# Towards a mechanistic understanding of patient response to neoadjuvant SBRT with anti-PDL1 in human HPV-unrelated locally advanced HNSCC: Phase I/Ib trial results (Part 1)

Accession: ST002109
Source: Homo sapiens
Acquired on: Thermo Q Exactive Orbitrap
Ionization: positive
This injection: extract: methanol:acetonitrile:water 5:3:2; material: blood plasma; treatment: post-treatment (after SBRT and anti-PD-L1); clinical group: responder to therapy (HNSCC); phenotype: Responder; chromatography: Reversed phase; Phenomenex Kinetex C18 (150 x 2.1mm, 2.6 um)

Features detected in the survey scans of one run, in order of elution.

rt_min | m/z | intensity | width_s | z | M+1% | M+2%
3.70 | 110.060 | 4.0e4 | 33 | - | - | -
3.70 | 83.074 | 3.6e4 | 11 | - | - | -
3.70 | 160.087 | 2.3e4 | 2 | - | - | -
3.70 | 178.097 | 1.8e4 | 8 | - | - | -
3.70 | 108.045 | 1.5e4 | 4 | - | - | -
3.70 | 391.284 | 1.5e4 | 2 | - | - | -
3.70 | 74.024 | 1.2e4 | 3 | - | - | -
3.71 | 86.037 | 3.7e4 | 3 | - | - | -
3.71 | 135.075 | 1.3e4 | 3 | - | - | -
3.71 | 177.109 | 1.1e4 | 3 | - | - | -
3.71 | 180.096 | 2.7e5 | 34 | - | - | -
3.71 | 180.090 | 4.3e4 | 29 | - | - | -
3.71 | 668.176 | 2.1e4 | 8 | - | - | -
3.71 | 322.077 | 2.0e4 | 6 | - | - | -
3.71 | 221.140 | 1.9e4 | 2 | - | - | -
3.71 | 611.167 | 1.9e4 | 6 | - | - | -
3.71 | 181.084 | 1.9e4 | 9 | - | - | -
3.71 | 164.095 | 1.4e4 | 1 | - | - | -
3.71 | 159.113 | 1.3e4 | 3 | - | - | -
3.72 | 702.212 | 3.9e4 | 1 | - | - | -
3.72 | 628.193 | 1.4e4 | 4 | - | - | -
3.72 | 149.071 | 1.3e4 | 3 | - | - | -
3.72 | 106.050 | 2.0e4 | 4 | - | - | -
3.72 | 310.310 | 1.5e4 | 4 | - | - | -
3.73 | 97.053 | 1.9e4 | 2 | - | - | -
3.73 | 109.059 | 1.4e4 | 3 | - | - | -
3.73 | 85.061 | 1.3e4 | 3 | - | - | -
3.77 | 80.949 | 1.8e5 | 7 | - | - | -
3.77 | 82.946 | 6.2e4 | 4 | - | - | -
3.77 | 121.975 | 2.6e4 | 8 | - | - | -
3.77 | 226.951 | 1.7e5 | 2 | - | - | -
3.77 | 158.964 | 1.2e5 | 2 | - | - | -
3.77 | 216.923 | 8.5e4 | 1 | - | - | -
3.77 | 830.565 | 3.5e4 | 2 | - | - | -
3.77 | 840.523 | 2.0e4 | 4 | - | - | -
3.77 | 236.998 | 1.8e4 | 2 | - | - | -
3.78 | 89.069 | 2.7e5 | 3 | - | - | -
3.78 | 88.113 | 2.0e5 | 1 | - | - | -
3.78 | 192.062 | 1.8e5 | 3 | - | - | -
3.78 | 103.956 | 1.7e5 | 1 | - | - | -
3.78 | 146.117 | 1.7e5 | 1 | - | - | -
3.78 | 804.550 | 1.5e5 | 3 | 1 | 55 | -
3.78 | 115.557 | 1.3e5 | 2 | - | - | -
3.78 | 227.154 | 1.1e5 | 1 | - | - | -
3.78 | 115.059 | 1.0e5 | 2 | - | - | -
3.78 | 122.097 | 1.0e5 | 1 | - | - | -
3.78 | 198.010 | 9.7e4 | 1 | - | - | -
3.78 | 86.097 | 9.4e4 | 2 | - | - | -
3.78 | 247.166 | 8.1e4 | 1 | - | - | -
3.78 | 725.556 | 7.4e4 | 3 | - | - | -
3.78 | 75.101 | 7.3e4 | 1 | - | - | -
3.78 | 105.954 | 7.3e4 | 1 | - | - | -
3.78 | 118.123 | 6.6e4 | 1 | - | - | -
3.78 | 217.104 | 5.3e4 | 2 | - | - | -
3.78 | 194.154 | 5.0e4 | 1 | - | - | -
3.78 | 136.112 | 4.5e4 | 1 | - | - | -
3.78 | 828.550 | 4.4e4 | 2 | - | - | -
3.79 | 399.768 | 3.3e5 | 2 | 2 | 51 | -
3.79 | 410.761 | 2.5e5 | 3 | 2 | 42 | -
3.79 | 478.292 | 2.5e5 | 2 | - | - | -
3.79 | 542.321 | 2.1e5 | 4 | 1 | 28 | -
3.79 | 756.553 | 1.9e5 | 4 | - | - | -
3.79 | 732.553 | 1.8e5 | 4 | 1 | 47 | -
3.79 | 768.588 | 1.2e5 | 3 | - | - | -
3.79 | 112.517 | 1.0e5 | 7 | - | - | -
3.79 | 203.022 | 9.6e4 | 1 | - | - | -
3.79 | 115.061 | 7.8e4 | 1 | - | - | -
3.79 | 518.321 | 7.7e4 | 2 | - | - | -
3.79 | 800.614 | 7.7e4 | 2 | - | - | -
3.79 | 794.604 | 7.4e4 | 3 | - | - | -
3.79 | 392.279 | 7.0e4 | 2 | - | - | -
3.79 | 796.582 | 5.2e4 | 3 | - | - | -
3.80 | 140.996 | 2.9e5 | 4 | - | - | -
3.80 | 143.981 | 2.9e5 | 2 | - | - | -
3.80 | 354.931 | 2.7e5 | 2 | - | - | -
3.80 | 185.983 | 2.6e5 | 3 | - | - | -
3.80 | 224.988 | 2.5e5 | 3 | - | - | -
3.80 | 182.022 | 2.5e5 | 3 | - | - | -
3.80 | 82.023 | 2.0e5 | 3 | - | - | -
3.80 | 182.962 | 2.0e5 | 3 | - | - | -
3.80 | 289.641 | 1.9e5 | 7 | - | - | -
3.80 | 125.038 | 1.9e5 | 2 | - | - | -
3.80 | 181.988 | 1.9e5 | 3 | - | - | -
3.80 | 412.777 | 1.9e5 | 3 | 2 | 35 | -
3.80 | 271.658 | 1.8e5 | 1 | - | - | -
3.80 | 123.046 | 1.8e5 | 2 | - | - | -
3.80 | 418.747 | 1.7e5 | 4 | 2 | 62 | -
3.80 | 103.032 | 1.7e5 | 3 | - | - | -
3.80 | 420.763 | 1.6e5 | 8 | - | - | -
3.80 | 221.994 | 1.6e5 | 4 | - | - | -
3.80 | 110.009 | 1.6e5 | 3 | - | - | -
3.80 | 193.504 | 1.6e5 | 1 | - | - | -
3.80 | 140.986 | 1.5e5 | 3 | - | - | -
3.80 | 143.959 | 1.5e5 | 2 | - | - | -
3.80 | 142.991 | 1.4e5 | 2 | - | - | -
3.80 | 188.978 | 1.4e5 | 3 | - | - | -
3.80 | 100.957 | 1.2e5 | 4 | - | - | -
3.80 | 166.064 | 1.1e5 | 2 | - | - | -
3.80 | 200.996 | 1.1e5 | 1 | - | - | -
3.80 | 390.772 | 9.3e4 | 1 | - | - | -
3.80 | 182.033 | 7.8e4 | 2 | - | - | -
3.80 | 109.042 | 6.3e4 | 1 | - | - | -
3.80 | 228.007 | 3.2e5 | 2 | - | - | -
3.80 | 98.962 | 3.1e5 | 3 | - | - | -
3.80 | 217.979 | 3.0e5 | 9 | - | - | -
3.80 | 112.518 | 2.9e5 | 3 | - | - | -
3.80 | 89.009 | 2.9e5 | 2 | - | - | -
3.80 | 180.044 | 2.8e5 | 9 | - | - | -
3.80 | 124.544 | 2.7e5 | 2 | - | - | -
3.80 | 82.538 | 2.7e5 | 3 | - | - | -
3.80 | 90.009 | 2.6e5 | 3 | - | - | -
3.80 | 132.032 | 2.5e5 | 2 | - | - | -
3.80 | 288.134 | 2.4e5 | 8 | - | - | -
3.80 | 237.020 | 2.3e5 | 13 | - | - | -
3.80 | 69.995 | 2.3e5 | 4 | - | - | -
3.80 | 91.006 | 2.2e5 | 3 | - | - | -
3.80 | 400.763 | 2.2e5 | 5 | 1 | 31 | -
3.80 | 124.956 | 2.2e5 | 8 | - | - | -
3.80 | 131.021 | 2.0e5 | 1 | - | - | -
3.80 | 191.014 | 2.0e5 | 2 | - | - | -
3.80 | 165.991 | 1.9e5 | 2 | - | - | -
3.80 | 478.329 | 1.8e5 | 4 | - | - | -
3.80 | 196.993 | 1.7e5 | 8 | - | - | -
3.80 | 91.009 | 1.7e5 | 8 | - | - | -
3.80 | 134.530 | 1.6e5 | 3 | - | - | -
3.80 | 119.014 | 1.6e5 | 15 | - | - | -
3.80 | 288.160 | 1.5e5 | 2 | - | - | -
3.80 | 92.504 | 1.5e5 | 2 | - | - | -
3.80 | 301.168 | 1.4e5 | 4 | - | - | -
3.80 | 87.510 | 1.4e5 | 3 | - | - | -
3.80 | 108.523 | 1.4e5 | 5 | - | - | -
3.80 | 137.037 | 1.4e5 | 7 | - | - | -
3.80 | 208.015 | 1.4e5 | 3 | - | - | -
3.80 | 176.953 | 1.3e5 | 21 | - | - | -
3.80 | 199.015 | 1.2e5 | 7 | - | - | -
3.80 | 133.993 | 1.1e5 | 5 | - | - | -
3.80 | 90.007 | 1.0e5 | 2 | - | - | -
3.80 | 207.501 | 1.0e5 | 4 | - | - | -
3.80 | 219.976 | 1.0e5 | 8 | - | - | -
3.80 | 142.984 | 9.7e4 | 8 | - | - | -
3.80 | 100.012 | 9.7e4 | 5 | - | - | -
3.80 | 118.028 | 9.4e4 | 4 | - | - | -
3.80 | 113.518 | 9.3e4 | 2 | - | - | -
3.80 | 74.531 | 9.3e4 | 2 | - | - | -
3.80 | 128.951 | 9.2e4 | 1 | - | - | -
3.80 | 134.032 | 8.7e4 | 4 | - | - | -
3.80 | 193.006 | 8.2e4 | 7 | - | - | -
3.80 | 108.962 | 8.2e4 | 7 | - | - | -
3.81 | 108.525 | 1.1e5 | 6 | - | - | -
3.81 | 468.308 | 1.7e5 | 3 | - | - | -
3.81 | 192.022 | 1.4e5 | 12 | - | - | -
3.81 | 125.000 | 1.0e5 | 3 | - | - | -
3.81 | 813.683 | 8.6e4 | 5 | - | - | -
3.81 | 676.546 | 7.0e4 | 6 | - | - | -
3.82 | 131.024 | 1.5e5 | 2 | - | - | -
3.82 | 391.778 | 1.5e5 | 5 | - | - | -
3.82 | 811.665 | 1.4e5 | 4 | 1 | 51 | -
3.82 | 380.255 | 9.8e4 | 8 | - | - | -
3.82 | 187.071 | 9.2e4 | 6 | - | - | -
3.82 | 83.081 | 7.3e4 | 17 | - | - | -
3.82 | 689.558 | 1.3e5 | 5 | - | - | -
3.83 | 289.631 | 2.4e5 | 4 | - | - | -
3.83 | 675.543 | 2.1e5 | 5 | - | - | -
3.83 | 310.154 | 1.9e5 | 5 | - | - | -
3.83 | 342.278 | 1.6e5 | 5 | - | - | -
3.83 | 289.135 | 1.6e5 | 4 | - | - | -
3.83 | 352.291 | 1.4e5 | 5 | - | - | -
3.83 | 546.355 | 1.4e5 | 7 | - | - | -
3.83 | 401.265 | 1.3e5 | 5 | - | - | -
3.83 | 729.589 | 1.3e5 | 3 | - | - | -
3.83 | 785.650 | 1.1e5 | 5 | - | - | -
3.83 | 309.154 | 9.9e4 | 4 | - | - | -
3.83 | 570.355 | 8.9e4 | 4 | - | - | -
3.83 | 811.603 | 8.1e4 | 4 | - | - | -
3.83 | 166.954 | 5.8e4 | 4 | - | - | -
3.83 | 543.325 | 5.7e4 | 2 | - | - | -
3.83 | 125.530 | 2.1e5 | 7 | - | - | -
3.83 | 181.978 | 9.2e4 | 12 | - | - | -
3.84 | 123.046 | 1.0e5 | 3 | - | - | -
3.84 | 367.991 | 7.9e4 | 12 | - | - | -
3.84 | 70.992 | 6.0e4 | 3 | - | - | -
3.84 | 142.967 | 4.7e4 | 3 | - | - | -
3.85 | 401.762 | 7.0e4 | 2 | - | - | -
3.86 | 133.033 | 2.1e5 | 6 | - | - | -
3.86 | 482.324 | 2.0e5 | 6 | - | - | -
3.86 | 347.012 | 1.8e5 | 7 | - | - | -
3.86 | 510.355 | 1.6e5 | 7 | - | - | -
3.86 | 281.156 | 8.7e4 | 3 | - | - | -
3.86 | 193.999 | 8.3e4 | 15 | - | - | -
3.86 | 124.041 | 7.8e4 | 19 | - | - | -
3.86 | 239.118 | 5.9e4 | 6 | - | - | -
3.86 | 166.983 | 4.6e4 | 2 | - | - | -
3.86 | 82.066 | 1.2e5 | 15 | - | - | -
3.86 | 116.015 | 9.5e4 | 6 | - | - | -
3.86 | 141.951 | 5.4e4 | 6 | - | - | -
3.86 | 156.077 | 5.3e4 | 2 | - | - | -
3.86 | 169.997 | 4.6e4 | 5 | - | - | -
3.87 | 80.050 | 2.1e5 | 22 | - | - | -
3.87 | 115.016 | 1.3e5 | 7 | - | - | -
3.87 | 98.014 | 1.2e5 | 9 | - | - | -
3.87 | 338.341 | 9.6e4 | 6 | - | - | -
3.87 | 371.326 | 9.3e4 | 7 | - | - | -
3.87 | 568.339 | 8.7e4 | 4 | - | - | -
3.87 | 92.504 | 7.9e4 | 15 | - | - | -
3.87 | 302.019 | 7.0e4 | 6 | - | - | -
3.87 | 178.949 | 6.7e4 | 19 | - | - | -
3.87 | 112.087 | 6.6e4 | 4 | - | - | -
3.87 | 160.984 | 1.6e5 | 15 | - | - | -
3.87 | 157.994 | 1.2e5 | 19 | - | - | -
3.87 | 143.959 | 8.2e4 | 15 | - | - | -
3.87 | 205.082 | 7.9e4 | 5 | - | - | -
3.87 | 421.265 | 6.9e4 | 4 | - | - | -
3.87 | 171.076 | 6.9e4 | 16 | - | - | -
3.87 | 88.113 | 5.7e4 | 3 | - | - | -
3.87 | 109.102 | 5.6e4 | 2 | - | - | -
3.88 | 102.510 | 6.2e4 | 2 | - | - | -
3.88 | 177.087 | 2.9e5 | 15 | - | - | -
3.88 | 140.011 | 1.2e5 | 8 | - | - | -
3.88 | 659.834 | 1.0e5 | 2 | - | - | -
3.88 | 224.993 | 5.7e4 | 4 | - | - | -
3.88 | 520.139 | 5.5e4 | 3 | - | - | -
3.88 | 110.072 | 5.4e4 | 6 | - | - | -
3.88 | 146.118 | 5.1e4 | 5 | - | - | -
3.88 | 152.036 | 5.0e4 | 3 | - | - | -
3.88 | 132.537 | 4.5e4 | 2 | - | - | -
3.89 | 168.999 | 2.3e5 | 14 | - | - | -
3.89 | 407.756 | 2.3e5 | 9 | 2 | 58 | -
3.89 | 200.012 | 1.8e5 | 9 | - | - | -
3.89 | 400.265 | 1.6e5 | 5 | - | - | -
3.89 | 656.225 | 1.5e5 | 11 | 1 | 56 | 37
3.89 | 310.162 | 1.3e5 | 8 | - | - | -
3.89 | 344.014 | 1.2e5 | 10 | - | - | -
3.89 | 82.639 | 1.0e5 | 4 | - | - | -
3.89 | 83.486 | 1.0e5 | 4 | - | - | -
3.89 | 110.669 | 9.9e4 | 5 | - | - | -
3.89 | 113.519 | 8.9e4 | 4 | - | - | -
3.89 | 194.975 | 7.1e4 | 15 | - | - | -
3.89 | 111.092 | 6.7e4 | 9 | - | - | -
3.89 | 225.987 | 6.7e4 | 3 | - | - | -
3.89 | 129.524 | 6.4e4 | 6 | - | - | -
3.89 | 166.064 | 6.1e4 | 16 | - | - | -
3.89 | 162.984 | 5.8e4 | 2 | - | - | -
3.89 | 293.098 | 5.5e4 | 5 | - | - | -
3.90 | 582.207 | 2.2e5 | 15 | - | - | -
3.90 | 198.010 | 9.0e4 | 5 | - | - | -
3.90 | 182.033 | 8.6e4 | 4 | - | - | -
3.90 | 153.033 | 6.9e4 | 27 | - | - | -
3.90 | 142.991 | 6.8e4 | 5 | - | - | -
3.90 | 127.972 | 5.9e4 | 4 | - | - | -
3.90 | 103.039 | 5.8e4 | 3 | - | - | -
3.90 | 124.076 | 4.9e4 | 3 | - | - | -
3.90 | 125.972 | 3.7e4 | 3 | - | - | -
3.91 | 102.067 | 1.5e5 | 20 | - | - | -
3.91 | 69.496 | 6.2e4 | 4 | - | - | -
3.91 | 115.076 | 5.5e4 | 3 | - | - | -
3.91 | 296.146 | 2.1e5 | 6 | - | - | -
3.91 | 173.956 | 1.2e5 | 4 | - | - | -
3.91 | 378.241 | 9.2e4 | 6 | - | - | -
3.91 | 101.035 | 6.4e4 | 8 | - | - | -
3.91 | 109.076 | 5.2e4 | 2 | - | - | -
3.91 | 241.105 | 4.3e4 | 2 | - | - | -
3.91 | 69.071 | 3.9e4 | 2 | - | - | -
3.92 | 110.051 | 1.2e5 | 9 | - | - | -
3.92 | 193.504 | 9.0e4 | 16 | - | - | -
3.92 | 192.062 | 6.8e4 | 15 | - | - | -
3.92 | 118.028 | 4.9e4 | 4 | - | - | -
3.92 | 206.020 | 6.2e4 | 9 | - | - | -
3.93 | 99.011 | 1.4e5 | 6 | - | - | -
3.93 | 70.992 | 5.0e4 | 3 | - | - | -
3.93 | 85.068 | 7.5e4 | 12 | - | - | -
3.94 | 133.927 | 1.5e5 | 12 | - | - | -
3.94 | 296.648 | 7.2e4 | 2 | - | - | -
3.94 | 135.992 | 6.0e4 | 8 | - | - | -
3.94 | 115.051 | 4.6e4 | 4 | - | - | -
3.94 | 318.886 | 3.3e5 | 7 | - | - | -
3.94 | 94.546 | 2.8e5 | 5 | - | - | -
3.94 | 175.492 | 2.1e5 | 5 | - | - | -
3.94 | 190.979 | 1.5e5 | 18 | - | - | -
3.94 | 173.956 | 1.4e5 | 2 | - | - | -
3.94 | 129.536 | 1.4e5 | 9 | - | - | -
3.94 | 308.857 | 1.4e5 | 8 | - | - | -
3.94 | 583.207 | 1.4e5 | 5 | - | - | -
3.94 | 157.006 | 1.4e5 | 5 | - | - | -
3.94 | 282.910 | 1.3e5 | 9 | - | - | -
3.94 | 222.016 | 1.3e5 | 6 | - | - | -
3.94 | 227.011 | 1.3e5 | 10 | - | - | -
3.94 | 132.032 | 1.1e5 | 1 | - | - | -
3.94 | 310.854 | 1.1e5 | 5 | - | - | -
3.94 | 183.982 | 1.0e5 | 10 | - | - | -
3.94 | 331.915 | 9.7e4 | 11 | - | - | -
3.94 | 138.495 | 9.0e4 | 3 | - | - | -
3.94 | 329.006 | 8.7e4 | 9 | - | - | -
3.94 | 202.509 | 8.4e4 | 12 | - | - | -
3.94 | 87.005 | 7.5e4 | 11 | - | - | -
3.94 | 242.022 | 6.8e4 | 9 | - | - | -
3.94 | 117.530 | 6.8e4 | 3 | - | - | -
3.94 | 341.852 | 6.1e4 | 3 | - | - | -
3.94 | 241.001 | 6.1e4 | 9 | - | - | -
3.94 | 117.066 | 5.8e4 | 4 | - | - | -
3.94 | 159.986 | 5.8e4 | 3 | - | - | -
3.94 | 162.984 | 5.5e4 | 7 | - | - | -
3.94 | 339.855 | 5.5e4 | 4 | - | - | -
3.94 | 225.986 | 5.0e4 | 5 | - | - | -
3.94 | 72.045 | 4.2e4 | 3 | - | - | -
3.95 | 99.013 | 1.9e5 | 9 | - | - | -
3.95 | 111.985 | 1.4e5 | 9 | - | - | -
3.95 | 481.981 | 1.2e5 | 7 | - | - | -
3.95 | 122.964 | 1.2e5 | 10 | - | - | -
3.95 | 67.997 | 1.1e5 | 8 | - | - | -
3.95 | 219.499 | 7.9e4 | 4 | - | - | -
3.95 | 165.007 | 7.4e4 | 5 | - | - | -
3.95 | 240.180 | 6.8e4 | 15 | - | - | -
3.95 | 116.015 | 6.5e4 | 3 | - | - | -
3.95 | 69.496 | 6.5e4 | 3 | - | - | -
3.95 | 329.918 | 6.1e4 | 3 | - | - | -
3.95 | 224.996 | 5.9e4 | 9 | - | - | -
3.95 | 98.016 | 5.4e4 | 2 | - | - | -
3.95 | 296.038 | 4.5e4 | 5 | - | - | -
3.96 | 131.035 | 2.2e5 | 7 | - | - | -
3.96 | 131.053 | 6.9e4 | 15 | - | - | -
3.96 | 120.015 | 5.3e4 | 6 | - | - | -
3.96 | 96.961 | 2.6e5 | 8 | - | - | -
3.96 | 119.026 | 1.7e5 | 9 | - | - | -
3.96 | 149.071 | 6.9e4 | 5 | - | - | -
3.96 | 302.019 | 6.0e4 | 7 | - | - | -
3.96 | 179.991 | 5.1e4 | 11 | - | - | -
3.97 | 287.980 | 3.2e5 | 9 | - | - | -
3.97 | 139.963 | 1.5e5 | 9 | - | - | -
3.97 | 137.000 | 1.4e5 | 9 | - | - | -
3.97 | 139.999 | 1.3e5 | 9 | - | - | -
3.97 | 320.884 | 1.1e5 | 8 | - | - | -
3.97 | 312.942 | 9.4e4 | 6 | - | - | -
3.97 | 142.991 | 8.4e4 | 9 | - | - | -
3.97 | 179.014 | 8.2e4 | 10 | - | - | -
3.97 | 299.258 | 7.2e4 | 10 | - | - | -
3.97 | 124.051 | 6.2e4 | 6 | - | - | -
3.97 | 611.184 | 5.6e4 | 3 | - | - | -
3.97 | 381.985 | 5.1e4 | 2 | - | - | -
3.97 | 171.959 | 4.5e4 | 4 | - | - | -
3.97 | 72.938 | 3.2e5 | 11 | - | - | -
3.97 | 234.956 | 1.7e5 | 12 | - | - | -
3.97 | 153.998 | 1.6e5 | 8 | - | - | -
3.97 | 109.989 | 1.2e5 | 9 | - | - | -
3.97 | 190.967 | 1.0e5 | 11 | - | - | -
3.97 | 212.011 | 9.7e4 | 9 | - | - | -
3.97 | 197.001 | 9.0e4 | 7 | - | - | -
3.97 | 181.993 | 6.8e4 | 8 | - | - | -
3.97 | 313.928 | 6.0e4 | 10 | - | - | -
3.98 | 112.520 | 2.9e5 | 2 | - | - | -
3.98 | 173.960 | 2.8e5 | 9 | - | - | -
3.98 | 166.991 | 2.5e5 | 11 | - | - | -
3.98 | 114.964 | 2.3e5 | 10 | - | - | -
3.98 | 183.985 | 2.3e5 | 9 | - | - | -
3.98 | 150.996 | 2.2e5 | 16 | - | - | -
3.98 | 153.011 | 1.3e5 | 7 | - | - | -
3.98 | 486.960 | 1.1e5 | 9 | - | - | -
3.98 | 166.004 | 1.1e5 | 17 | - | - | -
3.98 | 326.920 | 1.1e5 | 5 | - | - | -
3.98 | 217.104 | 1.0e5 | 17 | - | - | -
3.98 | 192.976 | 9.8e4 | 10 | - | - | -
3.98 | 169.006 | 9.3e4 | 11 | - | - | -
3.98 | 110.052 | 7.9e4 | 3 | - | - | -
3.98 | 139.996 | 7.2e4 | 7 | - | - | -
3.98 | 584.204 | 6.5e4 | 17 | - | - | -
3.98 | 330.915 | 5.9e4 | 6 | - | - | -
3.98 | 197.992 | 5.2e4 | 3 | - | - | -
3.98 | 200.033 | 5.0e4 | 11 | - | - | -
3.98 | 159.006 | 4.9e4 | 21 | - | - | -
3.98 | 205.086 | 4.5e4 | 5 | - | - | -
3.98 | 152.036 | 4.5e4 | 2 | - | - | -
3.98 | 225.991 | 4.4e4 | 3 | - | - | -
3.98 | 109.377 | 2.1e5 | 3 | - | - | -
3.98 | 110.670 | 2.0e5 | 5 | - | - | -
3.98 | 90.006 | 1.9e5 | 10 | - | - | -
3.98 | 287.888 | 1.8e5 | 7 | - | - | -
3.98 | 156.077 | 1.2e5 | 7 | - | - | -
3.98 | 153.915 | 1.1e5 | 6 | - | - | -
3.98 | 82.639 | 9.0e4 | 6 | - | - | -
3.98 | 83.487 | 8.9e4 | 6 | - | - | -
3.98 | 658.223 | 7.0e4 | 4 | - | - | -
3.98 | 182.081 | 4.5e4 | 4 | - | - | -
3.98 | 158.117 | 4.3e4 | 4 | - | - | -
3.99 | 105.091 | 1.4e5 | 32 | - | - | -
3.99 | 129.959 | 5.5e4 | 8 | - | - | -
3.99 | 191.962 | 4.1e4 | 3 | - | - | -
3.99 | 112.967 | 1.1e5 | 15 | - | - | -
3.99 | 89.004 | 7.9e4 | 8 | - | - | -
3.99 | 82.015 | 7.9e4 | 25 | - | - | -
3.99 | 171.006 | 7.1e4 | 14 | - | - | -
3.99 | 142.960 | 6.7e4 | 9 | - | - | -
3.99 | 85.067 | 5.6e4 | 4 | - | - | -
3.99 | 83.040 | 5.5e4 | 10 | - | - | -
3.99 | 559.130 | 5.3e4 | 4 | - | - | -
3.99 | 134.045 | 5.2e4 | 7 | - | - | -
4.00 | 112.520 | 2.6e5 | 3 | - | - | -
4.00 | 119.523 | 2.0e5 | 8 | - | - | -
4.00 | 94.547 | 2.0e5 | 20 | - | - | -
4.00 | 199.975 | 1.8e5 | 8 | - | - | -
4.00 | 140.070 | 7.8e4 | 10 | - | - | -
4.00 | 128.514 | 6.8e4 | 9 | - | - | -
